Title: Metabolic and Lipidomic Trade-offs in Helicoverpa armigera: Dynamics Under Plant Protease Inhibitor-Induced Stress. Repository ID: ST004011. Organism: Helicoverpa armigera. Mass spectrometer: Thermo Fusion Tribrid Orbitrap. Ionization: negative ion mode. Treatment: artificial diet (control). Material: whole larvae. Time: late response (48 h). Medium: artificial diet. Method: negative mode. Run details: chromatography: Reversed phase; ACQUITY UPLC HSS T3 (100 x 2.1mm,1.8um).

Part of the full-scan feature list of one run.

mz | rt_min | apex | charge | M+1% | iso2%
620.4253 | 8.95 | 1.3e4 | - | - | -
298.8873 | 8.95 | 1.1e4 | - | - | -
986.4387 | 8.95 | 1.0e4 | - | - | -
637.4680 | 8.95 | 1.0e4 | - | - | -
569.4795 | 8.98 | 4.5e4 | 1 | 43 | -
767.4874 | 8.98 | 4.3e4 | 1 | 51 | -
738.5084 | 8.98 | 2.8e4 | - | - | -
537.9005 | 8.98 | 2.8e4 | - | - | -
776.5453 | 8.98 | 2.1e4 | - | - | -
740.8468 | 8.98 | 2.1e4 | - | - | -
907.4006 | 8.98 | 1.5e4 | - | - | -
495.4056 | 8.98 | 1.4e4 | - | - | -
809.5403 | 8.98 | 1.4e4 | 1 | 45 | -
753.5040 | 8.98 | 1.4e4 | - | - | -
963.5836 | 8.98 | 1.4e4 | - | - | -
821.4921 | 8.98 | 1.3e4 | - | - | -
774.7996 | 8.98 | 1.3e4 | - | - | -
658.8901 | 8.98 | 1.0e4 | - | - | -
393.8938 | 8.98 | 9.2e3 | - | - | -
416.2841 | 8.98 | 9.1e3 | - | - | -
733.5143 | 9.01 | 4.4e4 | 1 | 42 | -
341.3060 | 9.01 | 2.8e4 | - | - | -
505.3324 | 9.01 | 1.1e4 | - | - | -
865.4287 | 9.04 | 4.0e4 | 1 | 52 | -
742.5561 | 9.04 | 2.9e4 | 1 | 33 | -
364.8776 | 9.04 | 1.9e4 | - | - | -
651.4372 | 9.04 | 1.5e4 | - | - | -
802.5608 | 9.04 | 1.3e4 | - | - | -
801.5022 | 9.04 | 9.8e3 | - | - | -
776.8150 | 9.04 | 9.2e3 | - | - | -
804.5766 | 9.04 | 9.0e3 | - | - | -
729.4540 | 9.07 | 7.7e4 | - | - | -
662.4699 | 9.07 | 5.7e4 | - | - | -
797.4414 | 9.07 | 5.3e4 | - | - | -
580.8656 | 9.07 | 4.2e4 | - | - | -
933.4162 | 9.07 | 3.0e4 | - | - | -
758.4773 | 9.07 | 2.6e4 | 1 | 42 | -
333.9381 | 9.07 | 2.2e4 | - | - | -
240.9287 | 9.07 | 1.8e4 | - | - | -
725.8762 | 9.07 | 1.5e4 | - | - | -
579.8725 | 9.07 | 1.5e4 | - | - | -
719.4252 | 9.07 | 1.2e4 | - | - | -
596.4876 | 9.07 | 1.2e4 | - | - | -
442.3539 | 9.07 | 9.0e3 | - | - | -
536.8843 | 9.10 | 4.7e4 | - | - | -
771.4258 | 9.10 | 2.6e4 | 1 | 44 | -
864.5977 | 9.10 | 2.3e4 | 1 | 50 | -
1001.4036 | 9.10 | 2.1e4 | 1 | 47 | -
1069.3906 | 9.10 | 1.9e4 | 1 | 44 | -
846.5293 | 9.10 | 1.8e4 | - | - | -
839.4132 | 9.10 | 1.8e4 | 1 | 42 | -
590.9025 | 9.10 | 1.6e4 | - | - | -
522.4246 | 9.10 | 1.5e4 | - | - | -
489.4162 | 9.10 | 1.5e4 | - | - | -
1137.3779 | 9.10 | 1.5e4 | - | - | -
730.8169 | 9.10 | 1.2e4 | - | - | -
360.9742 | 9.10 | 1.0e4 | - | - | -
635.4508 | 9.13 | 6.8e4 | 1 | 38 | -
297.2257 | 9.13 | 4.8e4 | 1 | 20 | -
703.4384 | 9.13 | 3.6e4 | - | - | -
469.9129 | 9.13 | 3.1e4 | - | - | -
420.2709 | 9.13 | 3.0e4 | - | - | -
432.8651 | 9.13 | 2.6e4 | - | - | -
430.2997 | 9.13 | 1.8e4 | - | - | -
928.8352 | 9.13 | 1.7e4 | - | - | -
855.4005 | 9.13 | 1.4e4 | 1 | 55 | -
787.4131 | 9.13 | 1.4e4 | - | - | -
975.3877 | 9.13 | 1.2e4 | - | - | -
609.5214 | 9.13 | 1.1e4 | - | - | -
991.3752 | 9.13 | 1.1e4 | 1 | 62 | -
318.9521 | 9.13 | 9.6e3 | - | - | -
1059.3627 | 9.13 | 9.3e3 | - | - | -
654.4227 | 9.16 | 6.2e4 | 1 | 41 | -
705.4199 | 9.16 | 5.6e4 | 1 | 46 | -
444.8910 | 9.16 | 4.8e4 | - | - | -
568.8403 | 9.16 | 3.9e4 | - | - | -
650.8687 | 9.16 | 3.9e4 | - | - | -
500.8527 | 9.16 | 3.5e4 | - | - | -
648.8531 | 9.16 | 2.9e4 | - | - | -
798.4448 | 9.16 | 2.6e4 | - | - | -
296.8902 | 9.16 | 2.0e4 | - | - | -
526.8558 | 9.16 | 1.8e4 | - | - | -
589.4109 | 9.16 | 1.5e4 | - | - | -
773.4076 | 9.16 | 1.2e4 | - | - | -
564.9366 | 9.16 | 1.0e4 | - | - | -
520.3773 | 9.16 | 9.6e3 | - | - | -
512.8783 | 9.19 | 4.8e4 | - | - | -
521.4212 | 9.19 | 4.2e4 | - | - | -
791.5296 | 9.19 | 2.9e4 | 1 | 36 | -
635.5011 | 9.19 | 2.8e4 | 1 | 45 | -
704.8152 | 9.19 | 2.4e4 | - | - | -
432.3609 | 9.19 | 2.3e4 | - | - | -
934.4198 | 9.19 | 1.4e4 | - | - | -
802.4648 | 9.19 | 1.4e4 | - | - | -
808.8342 | 9.19 | 1.3e4 | - | - | -
459.8841 | 9.19 | 1.2e4 | - | - | -
719.3392 | 9.19 | 1.1e4 | - | - | -
597.3801 | 9.19 | 1.0e4 | - | - | -
652.4405 | 9.19 | 9.6e3 | - | - | -
631.4522 | 9.19 | 9.4e3 | - | - | -
753.4615 | 9.19 | 9.3e3 | - | - | -
550.4474 | 9.22 | 8.4e4 | 1 | 33 | -
734.4771 | 9.22 | 7.4e4 | 1 | 51 | -
617.4208 | 9.22 | 5.9e4 | 1 | 34 | -
540.4191 | 9.22 | 3.9e4 | 1 | 40 | 38
589.2975 | 9.22 | 3.8e4 | 1 | 34 | 38
730.4573 | 9.22 | 3.5e4 | - | - | -
607.3920 | 9.22 | 3.2e4 | 1 | 36 | -
716.8405 | 9.22 | 2.5e4 | - | - | -
350.2523 | 9.22 | 2.4e4 | - | - | -
786.8437 | 9.22 | 1.7e4 | - | - | -
664.4254 | 9.22 | 1.7e4 | - | - | -
784.8282 | 9.22 | 1.7e4 | - | - | -
731.3983 | 9.22 | 1.6e4 | - | - | -
567.4384 | 9.22 | 1.5e4 | - | - | -
634.4109 | 9.22 | 1.2e4 | - | - | -
498.9149 | 9.22 | 1.2e4 | - | - | -
788.4160 | 9.22 | 9.0e3 | - | - | -
822.5296 | 9.25 | 7.5e4 | 1 | 41 | 13
409.3112 | 9.25 | 7.0e4 | 1 | 32 | -
714.8441 | 9.25 | 6.8e4 | - | - | -
855.5031 | 9.25 | 4.9e4 | 1 | 40 | -
877.5458 | 9.25 | 2.7e4 | 1 | 48 | -
454.9270 | 9.25 | 1.7e4 | - | - | -
662.8298 | 9.25 | 1.6e4 | - | - | -
647.5011 | 9.25 | 1.6e4 | - | - | -
706.8121 | 9.25 | 1.6e4 | - | - | -
890.5164 | 9.25 | 1.3e4 | - | - | -
562.4475 | 9.25 | 1.2e4 | - | - | -
643.4365 | 9.25 | 1.2e4 | - | - | -
632.3549 | 9.25 | 1.1e4 | - | - | -
805.4877 | 9.25 | 1.0e4 | - | - | -
1138.3810 | 9.25 | 9.0e3 | - | - | -
746.4982 | 9.28 | 5.8e4 | 1 | 47 | 11
792.8604 | 9.28 | 5.6e4 | - | - | -
782.8316 | 9.28 | 4.4e4 | - | - | -
569.3518 | 9.28 | 4.1e4 | 1 | 43 | -
604.8719 | 9.28 | 4.0e4 | - | - | -
860.8476 | 9.28 | 3.5e4 | - | - | -
572.8522 | 9.28 | 2.0e4 | - | - | -
594.8428 | 9.28 | 2.0e4 | - | - | -
927.5370 | 9.28 | 1.5e4 | - | - | -
918.8064 | 9.28 | 1.5e4 | - | - | -
852.8163 | 9.28 | 1.1e4 | - | - | -
854.8309 | 9.28 | 1.0e4 | - | - | -
986.7935 | 9.28 | 9.4e3 | - | - | -
502.3541 | 9.28 | 9.2e3 | - | - | -
850.8189 | 9.31 | 2.5e4 | - | - | -
638.8246 | 9.31 | 2.1e4 | - | - | -
730.5029 | 9.31 | 1.9e4 | 1 | 57 | -
366.8747 | 9.31 | 1.6e4 | - | - | -
517.2662 | 9.31 | 1.5e4 | - | - | -
708.8272 | 9.31 | 1.2e4 | - | - | -
881.5189 | 9.34 | 7.2e4 | 1 | 50 | -
756.5188 | 9.34 | 5.4e4 | 1 | 55 | -
661.4820 | 9.34 | 3.7e4 | 1 | 37 | -
846.5873 | 9.34 | 3.1e4 | - | - | -
899.4900 | 9.34 | 2.8e4 | 1 | 59 | -
967.4776 | 9.34 | 1.7e4 | 1 | 49 | -
379.2686 | 9.34 | 1.6e4 | - | - | -
617.4665 | 9.34 | 1.5e4 | - | - | -
579.4633 | 9.34 | 1.4e4 | - | - | -
1035.4650 | 9.34 | 1.3e4 | - | - | -
785.4881 | 9.34 | 1.2e4 | - | - | -
595.8590 | 9.34 | 1.0e4 | - | - | -
840.7902 | 9.34 | 1.0e4 | - | - | -
636.8280 | 9.37 | 3.0e4 | - | - | -
401.9254 | 9.37 | 2.5e4 | - | - | -
772.8027 | 9.37 | 1.8e4 | - | - | -
697.4541 | 9.37 | 1.7e4 | - | - | -
458.8683 | 9.37 | 1.5e4 | - | - | -
523.0893 | 9.37 | 1.5e4 | - | - | -
1129.4693 | 9.37 | 1.0e4 | - | - | -
827.5643 | 9.37 | 9.2e3 | - | - | -
798.8051 | 9.37 | 9.1e3 | - | - | -
818.5559 | 9.40 | 4.4e4 | 1 | 50 | -
811.5039 | 9.40 | 2.6e4 | 1 | 59 | -
522.9145 | 9.40 | 1.6e4 | - | - | -
511.8847 | 9.40 | 1.5e4 | - | - | -
524.4315 | 9.40 | 1.5e4 | - | - | -
291.1966 | 9.40 | 1.2e4 | - | - | -
596.8402 | 9.40 | 9.0e3 | - | - | -
844.5713 | 9.43 | 8.0e4 | 1 | 49 | -
701.4999 | 9.43 | 6.7e4 | 1 | 43 | 14
687.4979 | 9.43 | 6.1e4 | 1 | 61 | 30
473.3637 | 9.43 | 5.3e4 | 1 | 35 | -
659.4658 | 9.43 | 3.5e4 | 1 | 43 | -
707.4658 | 9.43 | 2.6e4 | 1 | 44 | -
925.5069 | 9.43 | 2.4e4 | 1 | 56 | -
605.8880 | 9.43 | 2.1e4 | - | - | -
993.4941 | 9.43 | 1.9e4 | 1 | 63 | -
1061.4814 | 9.43 | 1.6e4 | 1 | 53 | -
677.5000 | 9.43 | 1.4e4 | - | - | -
715.5183 | 9.43 | 1.2e4 | 3 | 87 | -
428.9615 | 9.43 | 1.1e4 | - | - | -
496.9492 | 9.43 | 1.1e4 | - | - | -
784.4751 | 9.43 | 1.1e4 | - | - | -
717.4717 | 9.43 | 9.1e3 | - | - | -
705.5197 | 9.46 | 3.3e4 | 1 | 34 | -
570.8370 | 9.46 | 2.2e4 | - | - | -
681.4225 | 9.46 | 2.0e4 | 1 | 45 | -
647.4773 | 9.46 | 1.8e4 | - | - | -
912.5589 | 9.46 | 1.8e4 | 1 | 44 | -
434.8622 | 9.46 | 1.8e4 | 2 | 72 | -
779.4320 | 9.46 | 1.8e4 | 1 | 46 | -
445.3900 | 9.46 | 1.6e4 | - | - | -
765.5140 | 9.46 | 1.5e4 | 1 | 57 | -
741.8638 | 9.46 | 1.1e4 | - | - | -
980.5458 | 9.46 | 1.1e4 | - | - | -
591.0770 | 9.46 | 8.9e3 | - | - | -
853.4944 | 9.49 | 5.4e4 | - | - | -
735.5299 | 9.49 | 3.7e4 | 1 | 54 | -
563.4321 | 9.49 | 3.1e4 | 1 | 43 | -
989.4689 | 9.49 | 2.6e4 | - | - | -
577.4736 | 9.49 | 2.3e4 | - | - | -
669.5467 | 9.49 | 1.7e4 | - | - | -
727.5158 | 9.49 | 1.3e4 | - | - | -
1193.4315 | 9.49 | 1.3e4 | 1 | 51 | -
775.4779 | 9.49 | 1.2e4 | - | - | -
659.5182 | 9.49 | 1.1e4 | - | - | -
685.4818 | 9.52 | 5.5e4 | - | - | -
707.5586 | 9.52 | 4.6e4 | 1 | 41 | -
686.4852 | 9.52 | 3.9e4 | - | - | -
684.4613 | 9.52 | 3.4e4 | 1 | 32 | -
809.4884 | 9.52 | 3.2e4 | 1 | 49 | -
712.5011 | 9.52 | 2.9e4 | 1 | 43 | -
714.5159 | 9.52 | 2.4e4 | - | - | -
1057.4570 | 9.52 | 2.0e4 | 1 | 49 | -
806.4986 | 9.52 | 2.0e4 | - | - | -
1125.4437 | 9.52 | 1.4e4 | 1 | 57 | -
687.4791 | 9.52 | 1.4e4 | - | - | -
810.5291 | 9.52 | 1.4e4 | - | - | -
527.8713 | 9.52 | 1.3e4 | - | - | -
777.4175 | 9.52 | 1.3e4 | - | - | -
784.4928 | 9.52 | 1.2e4 | - | - | -
707.4910 | 9.52 | 1.0e4 | - | - | -
829.5798 | 9.52 | 9.0e3 | - | - | -
785.5073 | 9.55 | 8.6e4 | 1 | 34 | 13
921.4826 | 9.55 | 3.4e4 | 1 | 52 | -
756.4828 | 9.55 | 1.7e4 | 1 | 51 | -
561.4162 | 9.55 | 1.2e4 | - | - | -
843.4655 | 9.55 | 9.8e3 | - | - | -
552.4634 | 9.58 | 5.4e4 | 1 | 43 | -
762.5658 | 9.58 | 5.2e4 | 1 | 43 | -
1135.7086 | 9.58 | 4.2e4 | 1 | 85 | -
557.4577 | 9.58 | 2.8e4 | 1 | 39 | -
973.4656 | 9.58 | 2.6e4 | 1 | 46 | -
542.4347 | 9.58 | 2.4e4 | 1 | 40 | -
811.4748 | 9.58 | 2.4e4 | 1 | 47 | -
854.4978 | 9.58 | 2.3e4 | - | - | -
879.4622 | 9.58 | 1.8e4 | - | - | -
666.4411 | 9.58 | 1.6e4 | - | - | -
657.5027 | 9.58 | 1.5e4 | 1 | 55 | 99
1041.4526 | 9.58 | 1.3e4 | - | - | -
659.4787 | 9.58 | 1.1e4 | - | - | -
575.8634 | 9.58 | 9.3e3 | - | - | -
772.5135 | 9.61 | 5.7e4 | 1 | 41 | -
837.4906 | 9.61 | 5.4e4 | 1 | 43 | -
423.3093 | 9.61 | 3.4e4 | 1 | 32 | -
905.4783 | 9.61 | 3.2e4 | 1 | 53 | -
1133.6934 | 9.61 | 2.4e4 | 1 | 74 | -
581.4791 | 9.61 | 2.2e4 | 1 | 41 | -
502.8497 | 9.61 | 2.1e4 | - | - | -
559.2844 | 9.61 | 1.4e4 | - | - | -
850.4855 | 9.61 | 1.3e4 | - | - | -
830.5923 | 9.61 | 1.2e4 | - | - | -
796.5138 | 9.61 | 9.7e3 | - | - | -
830.5538 | 9.61 | 9.6e3 | - | - | -
551.4597 | 9.61 | 9.5e3 | - | - | -
747.5298 | 9.64 | 4.7e4 | 1 | 38 | -
617.4405 | 9.64 | 1.7e4 | - | - | -
491.2967 | 9.64 | 1.5e4 | - | - | -
367.9064 | 9.64 | 1.4e4 | - | - | -
265.9507 | 9.64 | 1.3e4 | - | - | -
381.3374 | 9.64 | 1.2e4 | - | - | -
865.4792 | 9.64 | 1.1e4 | - | - | -
435.8939 | 9.64 | 1.1e4 | - | - | -
840.5005 | 9.64 | 1.1e4 | - | - | -
947.4491 | 9.64 | 1.0e4 | - | - | -
521.9137 | 9.67 | 4.1e4 | - | - | -
740.5239 | 9.67 | 3.8e4 | 1 | 57 | -
537.4527 | 9.67 | 2.1e4 | 1 | 40 | -
551.3746 | 9.67 | 1.9e4 | - | - | -
729.5046 | 9.67 | 1.9e4 | - | - | -
609.3832 | 9.67 | 1.8e4 | - | - | -
799.4571 | 9.67 | 1.2e4 | - | - | -
797.4915 | 9.67 | 1.1e4 | - | - | -
685.4275 | 9.67 | 1.1e4 | - | - | -
766.5030 | 9.67 | 1.0e4 | - | - | -
755.5199 | 9.70 | 4.3e4 | - | - | -
663.4825 | 9.70 | 3.4e4 | 1 | 39 | -
643.4561 | 9.70 | 3.1e4 | 1 | 43 | -
780.5187 | 9.70 | 2.6e4 | 1 | 38 | -
823.5073 | 9.70 | 2.4e4 | 1 | 52 | -
587.4320 | 9.70 | 2.2e4 | - | - | -
828.4812 | 9.70 | 2.2e4 | 1 | 48 | -
731.4702 | 9.70 | 1.8e4 | 1 | 46 | -
896.4686 | 9.70 | 1.7e4 | 1 | 38 | -
891.4948 | 9.70 | 1.5e4 | 1 | 90 | -
673.8759 | 9.70 | 1.3e4 | - | - | -
548.4405 | 9.70 | 1.1e4 | - | - | -
554.4346 | 9.70 | 1.1e4 | - | - | -
621.4744 | 9.70 | 1.0e4 | - | - | -
959.4814 | 9.70 | 1.0e4 | - | - | -
804.5767 | 9.70 | 9.5e3 | - | - | -
964.4563 | 9.70 | 9.0e3 | - | - | -
589.4477 | 9.73 | 8.6e4 | 1 | 41 | -
807.5036 | 9.73 | 8.5e4 | 1 | 50 | -
455.1020 | 9.73 | 3.2e4 | - | - | -
651.3552 | 9.73 | 2.7e4 | - | - | -
564.4625 | 9.73 | 2.3e4 | 1 | 39 | -
711.4437 | 9.73 | 2.1e4 | 1 | 35 | -
405.2031 | 9.73 | 1.5e4 | - | - | -
875.4914 | 9.73 | 1.4e4 | - | - | -
744.5250 | 9.73 | 1.3e4 | - | - | -
819.5036 | 9.73 | 1.1e4 | - | - | -
743.5682 | 9.73 | 9.2e3 | - | - | -
866.5168 | 9.76 | 4.8e4 | 1 | 49 | -
625.4242 | 9.76 | 3.6e4 | 1 | 40 | 29
934.5040 | 9.76 | 3.2e4 | 1 | 53 | -
576.4621 | 9.76 | 2.7e4 | - | - | -
566.4349 | 9.76 | 1.8e4 | - | - | -
916.5327 | 9.76 | 1.8e4 | 1 | 53 | -
1002.4911 | 9.76 | 1.6e4 | 1 | 64 | -
614.5009 | 9.76 | 1.2e4 | - | - | -
821.4064 | 9.76 | 1.1e4 | - | - | -
984.5198 | 9.76 | 1.1e4 | - | - | -
345.1042 | 9.76 | 1.0e4 | - | - | -
568.4314 | 9.76 | 9.4e3 | - | - | -
943.4767 | 9.76 | 9.1e3 | - | - | -
547.4370 | 9.79 | 2.6e4 | - | - | -
760.5135 | 9.79 | 2.5e4 | 1 | 29 | -
845.5189 | 9.79 | 2.3e4 | 1 | 49 | -
971.4194 | 9.79 | 2.0e4 | - | - | -
1070.4785 | 9.79 | 1.2e4 | - | - | -
411.2207 | 9.79 | 1.1e4 | - | - | -
311.2955 | 9.79 | 1.1e4 | - | - | -
816.5403 | 9.79 | 9.8e3 | - | - | -
341.2333 | 9.79 | 9.6e3 | - | - | -
1076.4296 | 9.82 | 6.3e4 | 1 | 47 | 15
526.4476 | 9.82 | 5.9e4 | 1 | 28 | -
767.4572 | 9.82 | 5.6e4 | 1 | 41 | -
794.4513 | 9.82 | 4.9e4 | 1 | 37 | 23
835.4445 | 9.82 | 3.9e4 | 1 | 38 | -
1144.4170 | 9.82 | 3.8e4 | 1 | 55 | -
862.4385 | 9.82 | 3.6e4 | 1 | 53 | -
930.4261 | 9.82 | 3.5e4 | 1 | 46 | 34
998.4136 | 9.82 | 2.9e4 | 1 | 40 | -
903.4322 | 9.82 | 2.9e4 | 1 | 49 | -
1066.4007 | 9.82 | 1.9e4 | 1 | 51 | -
516.4190 | 9.82 | 1.9e4 | - | - | -
1134.3876 | 9.82 | 1.6e4 | - | - | -
299.0988 | 9.82 | 1.6e4 | - | - | -
673.5274 | 9.82 | 1.5e4 | - | - | -
1039.4071 | 9.82 | 1.2e4 | - | - | -
522.4247 | 9.82 | 1.1e4 | - | - | -
689.4410 | 9.82 | 9.9e3 | - | - | -
341.1457 | 9.82 | 9.8e3 | - | - | -
523.3640 | 9.85 | 1.6e4 | - | - | -
519.4058 | 9.85 | 1.4e4 | - | - | -
672.5143 | 9.85 | 9.6e3 | - | - | -
1105.4682 | 9.88 | 3.0e4 | 1 | 55 | -
597.5110 | 9.88 | 1.4e4 | - | - | -
969.4935 | 9.90 | 7.5e4 | 1 | 56 | 17
1037.4810 | 9.90 | 4.2e4 | 1 | 41 | 18
1173.4560 | 9.90 | 1.5e4 | 1 | 66 | -
1154.4530 | 9.90 | 1.5e4 | 1 | 50 | 40
891.4761 | 9.90 | 1.2e4 | 1 | 84 | -
824.5830 | 9.90 | 1.1e4 | - | - | -
709.4281 | 9.90 | 9.2e3 | - | - | -
959.4635 | 9.90 | 9.2e3 | - | - | -
596.4981 | 9.93 | 8.7e4 | - | - | -
663.5325 | 9.93 | 8.6e4 | - | - | -
568.4579 | 9.93 | 6.1e4 | 1 | 36 | -
814.5166 | 9.93 | 5.2e4 | 1 | 52 | 32
882.5032 | 9.93 | 4.3e4 | 1 | 49 | 30
637.5165 | 9.93 | 4.3e4 | 1 | 33 | -
725.5581 | 9.93 | 3.6e4 | 1 | 43 | -
716.5331 | 9.93 | 3.4e4 | 1 | 40 | -
709.5060 | 9.93 | 3.4e4 | 1 | 36 | -
563.4684 | 9.93 | 2.4e4 | - | - | -
777.4933 | 9.93 | 2.4e4 | - | - | -
621.5101 | 9.93 | 1.9e4 | - | - | -
759.5382 | 9.93 | 1.8e4 | - | - | -
732.5195 | 9.93 | 1.5e4 | 1 | 49 | -
641.4406 | 9.93 | 1.4e4 | 1 | 41 | -
731.5200 | 9.93 | 1.3e4 | - | - | -
659.5096 | 9.93 | 1.2e4 | - | - | -
925.5050 | 9.93 | 1.0e4 | - | - | -
665.5385 | 9.93 | 9.5e3 | - | - | -
1164.4819 | 9.96 | 4.6e4 | 1 | 54 | 19
643.4830 | 9.96 | 3.8e4 | 1 | 32 | -
950.4910 | 9.96 | 3.3e4 | 1 | 59 | 30
1059.4718 | 9.96 | 3.2e4 | 1 | 50 | -
653.5002 | 9.96 | 2.7e4 | 1 | 36 | -
1018.4786 | 9.96 | 2.6e4 | 1 | 66 | 37
722.4975 | 9.96 | 1.8e4 | 1 | 44 | -
824.4991 | 9.96 | 1.5e4 | - | - | -
706.5053 | 9.96 | 9.1e3 | - | - | -
1096.4942 | 9.99 | 7.7e4 | 1 | 52 | 20
